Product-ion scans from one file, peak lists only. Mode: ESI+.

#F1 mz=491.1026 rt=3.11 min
tall: 163.040 164.043. medium: 324.060. short: 96.863 117.034 135.045 136.048 145.029 146.033 295.042 296.063 323.057.

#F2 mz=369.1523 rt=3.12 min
tall: 207.100 369.153. medium: 96.859 185.043. short: 71.995 96.864 207.140.

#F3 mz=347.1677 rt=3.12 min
tall: 347.168. short: 63.924 96.863 159.936 185.115 198.764 237.991.

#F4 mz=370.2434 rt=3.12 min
tall: 96.863 98.930 105.861 163.134 370.246.

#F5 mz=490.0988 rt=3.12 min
tall: 490.099.

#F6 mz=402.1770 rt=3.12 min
tall: 96.863 402.179. medium: 51.068 90.009 119.072 288.923 355.811.

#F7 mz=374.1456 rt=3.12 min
tall: 374.146.

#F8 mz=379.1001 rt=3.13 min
tall: 146.081 303.050 374.145. medium: 130.087 150.055 163.039 301.035 375.149 379.101. short: 137.060 141.959 146.165 147.085 154.087 158.962 171.149 181.050 182.986 212.165 304.054 320.186 325.092 335.124 342.213 347.168 364.197 369.153 370.244.

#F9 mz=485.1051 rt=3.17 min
tall: 463.123. medium: 464.126. short: 449.107 465.128.

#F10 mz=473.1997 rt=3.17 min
tall: 298.238 310.201 424.218 429.173. medium: 144.102 227.128 245.138 282.206 296.222 299.241 312.217 425.221 430.176 452.249 465.103 468.244 473.199. short: 163.039 280.191 284.222 294.206 297.225 311.204 407.191 445.147 453.252 469.182 469.247.

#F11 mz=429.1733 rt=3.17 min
tall: 424.218 429.173.

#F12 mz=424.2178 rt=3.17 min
tall: 424.218.
